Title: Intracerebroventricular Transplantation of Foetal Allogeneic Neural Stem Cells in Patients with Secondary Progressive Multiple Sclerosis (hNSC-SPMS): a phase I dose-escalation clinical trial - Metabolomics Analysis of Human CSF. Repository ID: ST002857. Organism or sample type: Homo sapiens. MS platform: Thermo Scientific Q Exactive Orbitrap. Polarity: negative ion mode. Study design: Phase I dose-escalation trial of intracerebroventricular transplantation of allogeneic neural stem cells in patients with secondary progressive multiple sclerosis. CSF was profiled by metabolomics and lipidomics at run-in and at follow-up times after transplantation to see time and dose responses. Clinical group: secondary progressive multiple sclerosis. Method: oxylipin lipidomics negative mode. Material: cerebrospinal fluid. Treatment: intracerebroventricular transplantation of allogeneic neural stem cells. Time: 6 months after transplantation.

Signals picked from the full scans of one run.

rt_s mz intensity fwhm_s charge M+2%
327 447.0643 4.9e5 5 1 23
329 671.1003 8.4e6 3 1 48
329 707.0770 4.9e5 3 1 71
329 581.0491 3.7e5 3 1 37
331 327.2331 3.6e5 2 1 -
331 375.2753 3.6e6 3 1 -
331 365.2465 7.3e5 3 1 36
331 255.2329 5.2e5 3 1 -
332 473.2826 3.6e5 7 1 6
333 300.0257 5.2e5 3 - -
333 299.0265 2.9e6 3 - -
333 371.0660 2.2e6 6 1 16
333 301.0232 3.7e5 3 - -
334 671.1002 1.2e7 2 1 47
334 717.1057 4.6e6 2 1 48
334 567.0885 3.3e6 3 1 30
334 707.0770 1.1e6 2 1 82
334 731.1577 8.7e5 2 1 48
334 581.0490 6.0e5 2 1 43
334 761.1328 3.9e5 2 1 44
336 447.0642 2.6e6 2 1 22
336 375.2753 2.0e6 3 1 -
336 365.2464 7.4e5 3 1 33
336 599.0604 5.4e5 4 1 41
337 253.2171 4.6e5 2 1 -
337 255.2328 8.4e5 4 1 -
337 283.2643 6.2e5 3 - -
337 377.2727 4.7e5 3 - -
337 461.1160 4.9e8 3 1 28
337 507.1212 2.0e8 3 1 26
337 389.0765 1.7e7 3 1 16
337 371.0658 1.0e7 2 1 16
337 465.1094 1.0e7 3 1 4
337 499.0899 4.8e6 3 - -
337 511.1160 4.6e6 3 1 6
337 593.1223 3.6e6 2 1 41
337 498.0931 3.3e6 3 - -
337 299.0264 3.2e6 2 - -
337 551.1478 2.7e6 3 1 25
337 743.1395 2.7e6 2 1 59
337 435.0820 1.9e6 2 1 13
337 417.0718 1.5e6 3 1 25
337 445.0845 1.3e6 3 - -
337 460.0790 1.3e6 2 - -
337 501.0869 1.1e6 3 1 -
337 597.0804 9.7e5 2 1 33
337 373.0451 9.3e5 3 1 14
337 446.0840 7.2e5 2 - -
337 317.0368 6.9e5 2 - -
337 300.0253 6.2e5 3 - -
337 683.1731 5.9e5 2 1 48
337 282.9949 5.7e5 2 - -
337 505.9235 4.9e5 4 - -
337 359.0836 4.7e5 2 1 -
337 301.0232 4.1e5 2 - -
337 524.1098 3.9e5 3 - -
337 447.0822 3.8e5 2 1 -
337 339.0023 3.7e5 2 - -
338 112.9843 3.8e5 6 - -
338 500.0902 1.7e6 3 - -
339 497.0928 8.2e6 3 - -
339 508.3165 7.5e5 2 1 26
339 460.0745 6.9e5 2 - -
339 460.0923 6.5e5 3 - -
339 521.0824 3.5e6 2 1 29
339 611.1330 4.5e5 2 1 41
341 671.1000 4.9e6 2 1 48
341 599.0603 1.4e6 2 1 37
341 707.0765 4.9e5 2 1 70
341 312.4983 4.0e5 2 1 -
341 164.8176 3.6e5 2 - -
341 313.0786 1.0e8 2 1 13
341 165.0399 6.9e7 2 1 7
341 655.1594 3.1e7 2 1 42
341 239.0594 2.5e7 2 1 10
341 223.0279 2.4e7 2 1 9
341 149.0085 1.7e7 2 1 7
341 297.0471 1.7e7 2 - -
341 166.0395 7.2e6 2 1 3
341 387.0974 3.8e6 2 1 18
341 135.0471 3.4e6 2 1 3
341 645.1307 3.2e6 3 1 72
341 224.0274 3.1e6 2 1 7
341 298.0462 3.1e6 2 - -
341 240.0582 3.0e6 2 1 5
341 299.0439 2.1e6 2 - -
341 150.0080 1.8e6 2 1 3
341 316.0742 1.8e6 2 1 -
341 209.0665 1.1e6 3 1 5
341 317.0715 5.8e5 2 - -
341 137.0264 5.1e5 2 - -
342 313.6581 4.6e5 3 1 13
342 165.2613 4.4e5 2 - -
344 475.1318 3.9e5 2 1 21
346 127.0501 3.6e5 3 - -
346 521.0827 3.8e7 3 1 32
346 611.1330 6.9e6 3 1 38
346 567.0884 4.5e6 2 1 30
346 647.1099 2.6e6 2 1 69
346 449.0434 1.7e6 2 1 24
346 491.0904 1.2e6 3 1 24
346 495.0490 7.8e5 2 1 23
346 593.1226 5.8e5 3 1 33
346 674.1287 5.4e5 2 1 36
346 377.0038 4.3e5 2 1 16
346 419.0509 3.9e5 3 1 20
347 445.0848 9.0e6 2 1 22
347 657.1380 2.0e6 3 1 41
347 581.1406 1.7e6 3 1 34
347 535.1349 8.0e5 2 1 26
347 373.0452 7.3e5 2 1 20
347 731.0671 4.8e5 5 1 48
347 165.0399 3.0e7 3 1 7
347 729.1784 9.1e6 3 1 51
347 149.0085 7.9e6 4 1 7
347 166.0395 3.0e6 4 1 2
347 387.0974 2.2e6 3 1 15
347 150.0081 8.7e5 4 - -
347 209.0666 7.3e5 4 - -
347 719.1497 4.0e5 2 1 66
347 717.1057 8.3e5 3 1 49
348 707.0769 6.9e5 2 1 62
348 255.2328 6.4e5 2 1 -
348 669.1202 4.3e5 5 1 -
349 595.1018 4.4e6 2 1 37
349 505.0507 6.6e5 2 1 32
350 223.0279 1.3e7 6 - -
350 239.0594 1.2e7 6 - -
350 224.0272 1.8e6 6 1 6
350 225.0248 1.3e6 6 1 3
350 241.0564 1.2e6 6 1 -
350 671.0999 5.0e6 5 1 45
350 240.0583 1.5e6 6 1 6
350 535.0985 1.4e6 2 1 30
351 685.1158 4.4e5 2 1 48
352 519.1036 4.1e5 2 1 -
353 789.1452 1.7e6 4 1 54
354 729.1785 4.1e6 3 1 49
354 593.1224 1.8e7 3 1 39
354 743.1397 1.1e7 5 1 57
354 683.1728 2.7e6 3 1 46
354 639.1282 1.1e6 3 1 39
354 567.0885 4.2e5 2 1 24
354 653.0868 3.8e5 5 - -
